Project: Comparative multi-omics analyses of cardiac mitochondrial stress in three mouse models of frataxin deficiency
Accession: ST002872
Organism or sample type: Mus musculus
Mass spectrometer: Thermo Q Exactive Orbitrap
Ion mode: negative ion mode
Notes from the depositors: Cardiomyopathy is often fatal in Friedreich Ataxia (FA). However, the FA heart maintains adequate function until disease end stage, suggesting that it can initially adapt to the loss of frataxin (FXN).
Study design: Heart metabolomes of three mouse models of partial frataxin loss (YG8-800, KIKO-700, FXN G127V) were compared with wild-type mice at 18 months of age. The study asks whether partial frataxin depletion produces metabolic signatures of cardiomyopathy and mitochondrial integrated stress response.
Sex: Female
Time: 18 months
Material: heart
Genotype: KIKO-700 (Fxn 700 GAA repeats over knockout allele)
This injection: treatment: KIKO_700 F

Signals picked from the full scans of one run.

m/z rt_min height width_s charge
280.103 10.25 7.0e4 10 -
112.084 10.25 4.6e4 12 -
228.993 10.25 4.2e4 10 -
128.046 10.25 4.1e4 27 -
150.001 10.25 4.1e4 15 -
161.057 10.25 3.9e4 9 -
327.046 10.25 3.3e4 5 -
294.083 10.25 2.5e4 16 -
109.008 10.25 2.0e4 12 -
83.014 10.25 2.0e4 45 -
208.985 10.27 1.4e5 6 -
115.003 10.27 1.1e5 17 -
182.032 10.27 9.7e4 11 -
145.014 10.27 8.0e4 16 -
218.030 10.27 7.4e4 11 -
181.966 10.27 6.6e4 5 -
190.014 10.27 6.2e4 12 -
174.992 10.27 5.7e4 11 -
99.006 10.27 5.3e4 11 -
192.023 10.27 5.2e4 51 -
102.028 10.27 3.9e4 27 -
315.093 10.27 3.4e4 9 -
136.891 10.27 3.3e4 13 -
140.072 10.27 2.4e4 27 -
194.046 10.27 2.3e4 7 -
202.108 10.27 2.0e4 7 -
205.071 10.27 1.9e4 11 -
143.021 10.27 1.8e4 9 -
121.041 10.27 1.7e4 13 -
163.025 10.29 1.4e5 20 -
304.070 10.29 1.3e5 6 -
335.049 10.29 1.3e5 6 -
112.048 10.29 8.6e4 7 -
279.077 10.29 6.2e4 6 -
273.000 10.29 6.1e4 13 -
370.057 10.29 5.7e4 7 -
112.020 10.29 5.6e4 23 -
230.016 10.29 5.0e4 7 -
127.999 10.29 4.5e4 15 -
505.105 10.29 3.4e4 5 -
168.018 10.29 3.3e4 6 -
139.040 10.29 3.0e4 96 -
89.007 10.29 3.0e4 92 -
145.087 10.29 2.2e4 116 -
118.005 10.29 1.8e4 7 -
172.098 10.29 1.7e4 21 -
323.079 10.31 1.4e5 7 -
79.957 10.31 1.2e5 4 -
646.048 10.31 4.8e4 4 -
396.018 10.31 3.7e4 8 -
322.082 10.31 2.9e4 5 -
129.970 10.31 2.1e4 18 -
211.036 10.31 1.8e4 11 -
303.058 10.33 1.4e5 6 -
279.053 10.33 1.3e5 6 -
521.033 10.33 9.9e4 6 -
771.061 10.33 5.7e4 6 -
278.056 10.33 4.4e4 5 -
896.075 10.33 4.1e4 5 -
164.000 10.33 3.7e4 7 -
266.946 10.33 3.4e4 6 -
394.102 10.33 2.8e4 20 -
94.980 10.33 2.8e4 19 -
316.034 10.33 2.6e4 7 -
359.047 10.33 2.0e4 5 -
188.035 10.33 1.6e4 16 -
112.988 10.33 1.5e4 6 -
281.996 10.35 7.9e4 25 -
165.030 10.35 5.4e4 133 -
199.170 10.35 3.0e4 8 -
94.990 10.37 5.6e4 142 -
260.044 10.37 4.6e4 8 -
162.030 10.39 4.3e4 4 -
138.056 10.39 3.9e4 27 -
124.197 10.41 1.3e5 6 -
89.027 10.41 6.6e4 11 -
120.035 10.41 2.7e4 6 -
253.022 10.41 2.5e4 14 -
83.234 10.41 2.0e4 9 -
331.012 10.41 1.9e4 10 -
874.594 10.43 1.2e5 18 -
999.607 10.43 1.2e5 11 -
125.998 10.43 1.1e5 14 -
812.087 10.43 8.1e4 12 1
628.059 10.43 2.0e4 16 -
112.056 10.45 8.5e4 12 -
938.598 10.45 8.1e4 7 -
146.025 10.45 6.5e4 197 -
878.087 10.45 6.1e4 11 -
346.990 10.45 5.6e4 14 -
875.592 10.47 1.3e5 8 -
81.953 10.47 8.5e4 6 -
109.006 10.47 2.9e4 7 -
83.234 10.47 2.7e4 9 -
123.673 10.49 1.1e5 13 -
124.343 10.49 7.8e4 11 -
503.042 10.49 7.7e4 7 -
266.019 10.49 6.5e4 19 -
107.025 10.49 6.0e4 6 -
97.125 10.49 2.0e4 14 -
128.007 10.51 1.1e5 14 -
253.013 10.51 9.3e4 11 -
877.091 10.51 7.6e4 11 -
808.117 10.51 7.0e4 6 -
93.972 10.51 3.4e4 11 -
135.045 10.53 9.3e4 558 -
507.089 10.53 8.9e4 12 -
256.049 10.53 7.8e4 26 -
176.035 10.53 5.7e4 39 -
252.021 10.57 1.4e5 14 -
415.102 10.57 9.6e4 11 -
167.046 10.57 7.8e4 8 -
98.036 10.57 6.7e4 37 -
131.071 10.57 5.7e4 42 -
164.072 10.57 5.1e4 121 -
145.069 10.59 1.4e5 9 -
291.131 10.59 1.2e5 12 -
112.047 10.59 8.4e4 7 -
127.040 10.59 6.6e4 129 -
433.113 10.61 5.3e4 7 -
101.072 10.61 4.4e4 15 -
115.921 10.61 3.8e4 6 -
292.058 10.63 9.6e4 14 -
123.902 10.63 5.7e4 8 -
151.026 10.63 3.8e4 28 -
116.929 10.63 3.2e4 7 -
112.056 10.65 6.8e4 18 -
112.020 10.65 3.1e4 11 -
316.034 10.65 2.4e4 12 -
227.065 10.67 7.6e4 14 -
425.568 10.67 5.4e4 18 -
125.047 10.67 3.3e4 28 -
572.079 10.67 3.1e4 14 -
97.041 10.67 2.8e4 20 -
155.071 10.67 2.2e4 10 -
133.999 10.69 7.9e4 284 -
771.061 10.69 4.4e4 5 -
128.046 10.69 3.9e4 29 -
203.022 10.69 3.2e4 8 -
141.056 10.69 3.1e4 10 -
218.006 10.69 2.6e4 6 -
157.062 10.69 2.5e4 8 -
432.129 10.71 1.1e5 12 -
343.124 10.71 1.0e5 13 -
184.061 10.71 5.4e4 50 -
112.048 10.71 5.3e4 28 -
646.047 10.71 4.4e4 7 -
129.032 10.71 3.3e4 26 -
156.991 10.71 2.8e4 8 -
102.028 10.71 2.1e4 10 -
151.998 10.71 1.9e4 7 -
912.129 10.73 1.2e5 7 -
154.026 10.73 4.1e4 24 -
138.056 10.73 3.2e4 12 -
418.000 10.73 3.1e4 5 -
161.024 10.73 2.6e4 15 -
117.075 10.73 2.4e4 10 -
135.895 10.75 1.3e5 24 -
183.035 10.75 1.1e5 11 -
127.999 10.75 8.5e4 22 -
208.986 10.75 7.6e4 22 -
122.976 10.75 7.3e4 17 -
132.900 10.75 6.0e4 23 -
294.993 10.75 5.9e4 9 -
109.029 10.75 4.7e4 17 -
242.034 10.75 4.6e4 7 -
100.961 10.75 3.7e4 105 -
115.051 10.75 3.6e4 124 -
112.023 10.75 3.1e4 24 -
290.088 10.75 3.1e4 4 -
326.064 10.75 2.8e4 5 -
123.045 10.75 2.6e4 17 -
190.026 10.75 2.2e4 8 -
110.976 10.77 1.4e5 9 -
297.972 10.77 9.7e4 12 -
406.120 10.77 8.6e4 9 -
80.965 10.77 8.0e4 9 -
183.963 10.77 7.7e4 15 -
140.071 10.77 6.2e4 26 -
174.012 10.77 5.9e4 18 -
140.986 10.77 5.1e4 18 -
217.083 10.77 4.4e4 12 -
150.991 10.77 4.0e4 11 -
221.066 10.77 3.5e4 24 -
201.077 10.77 3.4e4 12 -
171.020 10.77 3.3e4 14 -
150.001 10.77 3.2e4 46 -
305.099 10.77 3.1e4 6 -
934.111 10.77 3.1e4 6 -
259.015 10.77 3.0e4 7 -
808.117 10.77 2.9e4 12 -
228.009 10.77 2.3e4 18 -
188.056 10.77 2.2e4 21 -
809.096 10.79 8.7e4 10 -
466.123 10.79 7.6e4 17 -
343.091 10.79 6.9e4 10 -
73.570 10.79 6.6e4 12 -
245.114 10.79 5.0e4 7 -
188.093 10.79 4.8e4 13 -
162.041 10.79 4.6e4 18 -
206.030 10.79 3.8e4 20 -
291.044 10.79 3.3e4 11 -
250.093 10.79 3.2e4 21 -
121.040 10.79 3.1e4 27 -
285.061 10.79 2.7e4 7 -
178.072 10.79 2.7e4 10 -
129.092 10.79 2.6e4 13 -
73.569 10.79 2.6e4 10 -
89.028 10.79 2.2e4 13 -
170.997 10.81 9.7e4 23 -
226.012 10.81 8.1e4 21 -
115.015 10.81 4.7e4 61 -
77.567 10.81 4.4e4 5 -
137.892 10.81 4.4e4 24 -
176.981 10.81 4.1e4 23 -
214.012 10.81 3.6e4 17 -
305.064 10.81 3.5e4 21 -
118.969 10.81 3.2e4 21 -
177.030 10.81 3.1e4 115 -
95.025 10.83 1.2e5 17 -
311.038 10.83 1.1e5 11 -
993.653 10.83 9.9e4 9 2
169.020 10.83 9.6e4 10 -
215.033 10.83 9.2e4 17 -
264.109 10.83 8.2e4 13 -
348.087 10.83 7.9e4 12 -
258.065 10.83 6.9e4 11 -
257.054 10.83 6.2e4 12 -
128.030 10.83 5.2e4 26 -
350.113 10.83 5.0e4 11 -
86.025 10.83 4.8e4 422 -
423.050 10.83 4.6e4 9 -
202.978 10.83 4.6e4 7 -
425.049 10.83 4.1e4 10 -
216.994 10.83 4.1e4 21 -
160.061 10.83 3.9e4 21 -
320.092 10.83 3.8e4 11 -
185.012 10.83 3.7e4 10 -
244.023 10.83 3.2e4 13 -
155.010 10.83 3.0e4 29 -
220.082 10.83 2.9e4 15 -
260.088 10.83 2.8e4 10 -
347.074 10.83 2.7e4 6 -
115.999 10.83 2.4e4 18 -
94.990 10.85 1.1e5 21 -
300.039 10.85 1.1e5 21 -
662.602 10.85 1.0e5 9 -
142.998 10.85 8.2e4 18 -
132.043 10.85 7.6e4 11 -
174.041 10.85 6.5e4 22 -
131.042 10.85 6.2e4 5 -
212.928 10.85 5.2e4 10 -
174.947 10.85 3.8e4 12 -
158.040 10.85 3.7e4 12 -
300.085 10.85 3.7e4 7 -
169.098 10.85 3.6e4 21 -
170.911 10.85 3.6e4 15 -
217.030 10.85 3.4e4 11 -
154.934 10.85 3.3e4 13 -
137.940 10.85 3.1e4 21 -
128.073 10.85 2.4e4 23 -
164.994 10.85 1.9e4 12 -
152.872 10.87 1.4e5 11 -
275.054 10.87 1.4e5 15 -
229.083 10.87 1.2e5 15 -
154.869 10.87 8.4e4 12 -
116.972 10.87 6.9e4 23 -
130.014 10.87 5.1e4 20 -
273.101 10.87 5.1e4 15 -
288.909 10.87 4.9e4 9 -
277.051 10.87 4.9e4 13 -
130.062 10.87 4.7e4 13 -
143.046 10.87 4.1e4 20 -
152.936 10.87 4.0e4 15 -
187.097 10.87 3.8e4 415 -
144.006 10.87 3.8e4 18 -
212.970 10.87 3.7e4 7 -
138.982 10.87 3.4e4 12 -
144.870 10.87 3.2e4 10 -
160.025 10.87 3.2e4 24 -
306.048 10.87 2.9e4 16 -
91.004 10.87 2.8e4 12 -
192.030 10.87 2.8e4 29 -
232.924 10.87 2.7e4 5 -
231.027 10.87 2.5e4 7 -
156.030 10.89 1.4e5 21 -
163.025 10.89 1.3e5 23 -
161.057 10.89 1.2e5 11 -
156.043 10.89 1.1e5 13 -
148.061 10.89 1.1e5 15 -
286.912 10.89 9.4e4 10 -
88.988 10.89 8.1e4 23 -
135.945 10.89 7.8e4 20 -
170.833 10.89 7.7e4 15 -
211.931 10.89 6.8e4 11 -
168.914 10.89 6.7e4 15 -
112.015 10.89 6.7e4 65 -
132.868 10.89 6.4e4 20 -
192.958 10.89 6.2e4 24 -
286.104 10.89 4.9e4 10 -
362.103 10.89 4.7e4 13 -
190.035 10.89 4.6e4 18 -
372.117 10.89 4.6e4 7 -
204.015 10.89 4.5e4 26 -
132.946 10.89 4.4e4 13 -
282.065 10.89 4.2e4 12 -
154.993 10.89 4.2e4 17 -
116.046 10.89 4.0e4 11 -
339.063 10.89 4.0e4 9 -
336.141 10.89 3.7e4 7 -
189.077 10.89 3.5e4 16 -
216.087 10.89 3.4e4 20 -
75.022 10.89 3.2e4 15 -
74.008 10.89 3.2e4 11 -
189.030 10.89 3.0e4 110 -
239.140 10.89 2.8e4 16 -
208.082 10.89 2.7e4 13 -
180.041 10.89 2.4e4 17 -
243.098 10.89 2.4e4 9 -
165.047 10.89 2.3e4 5 -
94.925 10.91 1.3e5 13 -
237.124 10.91 1.1e5 17 -
321.130 10.91 1.1e5 10 -
132.030 10.91 7.4e4 20 -
138.031 10.91 5.5e4 29 -
246.057 10.91 5.4e4 15 -
404.104 10.91 4.9e4 16 -
74.027 10.91 4.8e4 13 -
146.867 10.91 3.7e4 11 -
147.041 10.91 3.7e4 7 -
877.156 10.91 3.4e4 7 -
209.066 10.91 2.9e4 11 -
171.041 10.91 2.2e4 13 -
272.007 10.93 4.8e4 5 -
168.836 10.93 4.4e4 15 -
162.077 10.93 2.8e4 18 -
169.050 10.93 2.5e4 9 -
423.033 10.95 1.3e5 11 -
421.035 10.95 1.2e5 11 -
72.009 10.95 1.2e5 13 -
212.062 10.95 1.2e5 9 -
152.996 10.95 1.1e5 26 -
176.056 10.95 1.1e5 18 -
231.098 10.95 8.2e4 18 -
266.088 10.95 8.2e4 10 -
140.012 10.95 7.9e4 7 -
125.001 10.95 5.8e4 15 -
183.006 10.95 4.6e4 16 -
134.865 10.95 4.3e4 15 -
299.102 10.95 3.9e4 5 -
302.055 10.95 3.7e4 24 -
298.104 10.95 3.4e4 9 -
502.010 10.95 3.3e4 7 -
259.093 10.95 2.9e4 10 -
142.009 10.95 2.8e4 5 -
196.986 10.95 2.5e4 21 -
187.061 10.95 2.2e4 23 -
254.014 10.97 1.3e5 7 -
214.996 10.97 1.1e5 23 -
268.049 10.97 7.2e4 8 -
89.021 10.97 5.2e4 24 -
493.052 10.97 4.0e4 5 -
343.082 10.97 3.6e4 6 -
202.072 10.97 3.5e4 18 -
200.056 10.97 2.7e4 16 -
97.973 10.97 2.5e4 15 -
561.111 10.99 1.3e5 7 -
688.171 10.99 1.0e5 11 -
409.051 10.99 7.8e4 10 -
686.099 10.99 7.1e4 10 -
281.027 10.99 5.5e4 10 -
207.014 10.99 4.4e4 27 -
296.098 10.99 3.8e4 6 -
236.077 10.99 3.6e4 7 -
332.058 10.99 3.2e4 7 -
193.035 10.99 2.6e4 10 -
104.043 10.99 2.3e4 8 -
753.085 11.01 7.3e4 8 1
272.044 11.01 4.1e4 17 -
436.051 11.01 3.1e4 5 -
194.046 11.01 2.9e4 19 -
163.003 11.01 2.6e4 12 -
382.032 11.03 1.3e5 10 -
204.033 11.03 7.5e4 8 -
73.905 11.03 4.5e4 6 -
128.010 11.03 2.8e4 28 -
553.128 11.03 2.3e4 7 -
138.982 11.03 2.1e4 17 -
512.103 11.05 6.0e4 7 -
178.051 11.05 4.7e4 29 -
345.891 11.05 3.8e4 6 -
157.062 11.05 3.0e4 21 -
443.038 11.05 2.7e4 12 -
148.015 11.05 2.4e4 27 -
346.027 11.07 1.1e5 11 -
73.793 11.07 1.1e5 12 -
77.015 11.07 8.3e4 12 -
346.225 11.07 7.9e4 13 -
542.113 11.07 7.9e4 16 -
556.092 11.07 7.1e4 11 -
